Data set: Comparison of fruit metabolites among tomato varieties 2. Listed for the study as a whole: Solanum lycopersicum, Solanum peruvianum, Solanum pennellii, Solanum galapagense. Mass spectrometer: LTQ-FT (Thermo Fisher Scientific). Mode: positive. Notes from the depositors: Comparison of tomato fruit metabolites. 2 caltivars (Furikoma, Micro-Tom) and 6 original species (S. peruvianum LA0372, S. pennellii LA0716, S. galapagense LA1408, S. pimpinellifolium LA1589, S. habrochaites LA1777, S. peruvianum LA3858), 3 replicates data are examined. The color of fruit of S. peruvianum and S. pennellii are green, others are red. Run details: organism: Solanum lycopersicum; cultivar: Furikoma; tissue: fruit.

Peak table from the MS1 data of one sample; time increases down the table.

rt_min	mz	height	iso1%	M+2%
11.20	378.046	4.0e3	-	-
11.22	324.207	1.6e4	-	-
11.22	235.182	1.3e4	-	-
11.22	1104.706	3.9e3	-	-
11.25	249.206	3.6e4	-	-
11.28	380.042	4.6e3	-	-
11.28	295.267	4.3e3	-	-
11.31	266.233	2.1e4	-	-
11.31	268.061	7.6e3	-	-
11.34	236.184	2.8e4	-	-
11.34	198.185	1.2e4	-	-
11.41	224.186	7.1e3	-	-
11.41	834.407	6.0e3	-	-
11.41	236.178	3.6e3	-	-
11.44	252.217	1.0e4	-	-
11.44	470.357	6.9e3	-	-
11.44	810.948	4.7e3	-	-
11.44	325.210	4.2e3	-	-
11.47	268.061	7.4e3	-	-
11.53	286.103	2.2e4	-	-
11.53	810.432	1.2e4	-	-
11.53	541.281	1.1e4	-	-
11.53	810.878	9.5e3	-	-
11.53	540.604	6.0e3	-	-
11.53	753.065	5.3e3	-	-
11.53	1102.732	3.3e3	-	-
11.56	195.088	1.5e4	-	-
11.60	207.159	1.2e4	-	-
11.60	1115.050	4.5e3	-	-
11.63	381.035	1.7e4	-	-
11.63	198.185	1.6e4	-	-
11.66	1118.721	1.3e4	76	-
11.66	142.097	7.7e3	-	-
11.69	469.347	4.9e3	-	-
11.72	932.450	6.9e3	-	-
11.75	376.042	2.2e4	-	-
11.75	286.099	1.9e4	-	-
11.75	173.127	1.1e4	-	-
11.75	143.118	9.6e3	-	-
11.75	609.241	4.9e3	-	-
11.78	1123.676	8.9e3	-	-
11.78	380.042	4.5e3	-	-
11.82	239.212	5.9e3	-	-
11.85	551.351	9.9e3	-	-
11.85	377.045	4.1e3	-	-
11.91	818.912	1.5e4	-	-
11.91	810.874	1.5e4	-	-
11.97	223.107	2.1e4	-	-
11.97	142.097	1.1e4	-	-
11.97	612.207	9.9e3	-	-
12.00	268.061	8.6e3	-	-
12.03	236.184	3.1e4	-	-
12.03	818.411	1.6e4	-	-
12.03	235.179	1.5e4	-	-
12.09	810.398	3.6e4	-	-
12.09	249.206	3.5e4	-	-
12.09	469.353	2.2e4	-	-
12.09	224.186	9.5e3	-	-
12.14	268.101	3.3e4	-	-
12.16	1123.674	1.2e4	-	-
12.16	1101.660	1.1e4	95	-
12.16	143.118	1.1e4	-	-
12.16	379.042	6.2e3	-	-
12.19	378.081	1.9e4	-	-
12.22	610.210	1.1e4	-	-
12.27	338.253	2.0e4	-	-
12.27	376.028	9.9e3	-	-
12.27	378.025	8.2e3	-	-
12.30	553.260	6.2e3	-	-
12.33	198.185	1.4e4	-	-
12.33	142.097	1.3e4	-	-
12.36	470.357	8.9e3	-	-
12.36	753.064	5.7e3	-	-
12.39	266.232	2.1e4	-	-
12.39	612.208	8.6e3	-	-
12.47	236.184	3.3e4	-	-
12.47	611.275	4.2e3	-	-
12.47	834.409	3.9e3	-	-
12.50	268.061	1.4e4	-	-
12.50	607.264	6.5e3	-	-
12.50	540.605	6.3e3	-	-
12.53	142.097	1.6e4	-	-
12.56	376.042	2.3e4	-	-
12.63	819.415	7.2e3	-	-
12.63	818.395	4.1e3	-	-
12.66	551.351	1.1e4	-	-
12.66	1495.775	7.7e3	-	-
12.66	1147.756	7.1e3	-	-
12.73	810.446	6.7e3	63	-
12.77	268.061	1.3e4	-	-
12.77	391.284	1.1e4	-	-
12.77	610.303	4.4e3	-	-
12.77	235.170	2.9e3	-	-
12.80	249.206	3.0e4	-	-
12.80	625.275	4.9e3	-	-
12.83	381.035	1.6e4	-	-
12.87	207.159	1.1e4	-	-
12.87	224.186	1.0e4	-	-
12.87	377.036	6.1e3	-	-
12.87	469.346	6.0e3	-	-
12.87	540.937	5.7e3	-	-
12.90	538.119	1.5e4	-	-
12.90	252.217	1.2e4	-	-
12.90	609.309	4.1e3	-	-
12.96	266.233	2.4e4	-	-
12.96	551.853	8.2e3	-	-
12.96	287.222	6.5e3	-	-
12.96	377.046	4.1e3	-	-
12.99	236.184	3.8e4	-	-
12.99	469.353	2.6e4	36	-
12.99	195.088	1.3e4	-	-
12.99	199.029	5.6e3	-	-
13.02	198.185	1.5e4	-	-
13.02	625.275	6.1e3	-	-
13.02	236.178	3.8e3	-	-
13.05	274.007	6.5e3	-	-
13.05	834.909	6.1e3	-	-
13.05	379.042	4.5e3	-	-
13.09	249.206	3.4e4	-	-
13.09	176.013	3.6e3	-	-
13.12	469.347	5.6e3	-	-
13.12	237.186	3.9e3	-	-
13.15	294.264	2.5e4	-	-
13.15	279.159	6.6e3	-	-
13.15	541.274	6.2e3	-	-
13.15	325.210	3.6e3	-	-
13.18	812.418	1.0e4	-	-
13.18	207.159	1.0e4	-	-
13.18	540.623	3.7e3	-	-
13.22	551.351	1.0e4	-	-
13.25	607.264	6.8e3	-	-
13.25	553.596	5.9e3	-	-
13.25	1118.685	4.3e3	-	-
13.28	198.185	1.7e4	-	-
13.28	1102.667	6.6e3	-	-
13.31	249.206	2.8e4	-	-
13.34	142.097	2.2e4	-	-
13.34	382.029	1.1e4	-	-
13.34	811.374	5.6e3	-	-
13.38	266.233	2.4e4	17	-
13.38	376.042	2.3e4	-	-
13.44	378.038	2.4e4	-	-
13.44	143.118	1.1e4	-	-
13.48	294.264	2.2e4	-	-
13.48	195.088	1.2e4	-	-
13.48	380.041	3.6e3	-	-
13.51	324.207	1.1e4	-	-
13.51	295.267	9.2e3	-	-
13.51	236.114	5.1e3	-	-
13.51	810.340	2.9e3	-	-
13.54	1101.661	8.7e3	-	-
13.57	249.206	3.3e4	-	-
13.57	381.035	1.5e4	-	-
13.57	553.261	7.5e3	-	-
13.60	217.040	4.3e3	-	-
13.63	324.207	1.3e4	-	-
13.63	207.159	1.1e4	-	-
13.63	298.114	7.4e3	-	-
13.66	142.097	2.3e4	-	-
13.69	1124.679	5.9e3	-	-
13.76	380.042	4.0e3	-	-
13.79	266.232	2.3e4	-	-
13.79	198.186	9.8e3	-	-
13.83	236.184	2.7e4	-	-
13.83	545.943	5.9e3	-	-
13.86	199.029	6.8e3	-	-
13.86	810.842	5.5e3	-	-
13.86	294.267	3.2e3	-	-
13.89	1147.754	1.2e4	-	-
13.89	834.406	7.6e3	90	-
13.89	250.209	7.0e3	-	-
13.92	309.998	1.2e4	-	-
13.92	551.351	1.2e4	-	-
13.92	810.949	7.3e3	-	-
13.92	268.061	5.6e3	-	-
13.92	541.274	4.8e3	144	-
13.92	376.021	4.3e3	-	-
13.96	224.186	1.4e4	-	-
13.96	324.207	1.2e4	-	-
13.96	810.341	7.5e3	-	-
13.96	540.620	5.9e3	-	-
13.99	382.029	1.1e4	-	-
13.99	1139.648	6.5e3	-	-
13.99	176.013	5.0e3	-	-
14.02	198.185	1.6e4	-	-
14.02	1146.751	1.2e4	-	-
14.02	811.939	3.1e3	-	-
14.06	810.396	3.2e4	40	-
14.06	294.264	2.9e4	-	-
14.06	235.176	1.7e4	-	-
14.06	308.000	1.3e4	-	-
14.06	811.435	7.6e3	-	-
14.06	1102.666	5.2e3	-	-
14.09	1119.722	1.6e4	53	-
14.09	541.281	1.4e4	-	-
14.09	607.261	9.7e3	-	-
14.09	810.447	7.7e3	-	-
14.12	266.232	1.8e4	-	-
14.12	199.029	8.5e3	-	-
14.12	609.309	8.1e3	-	-
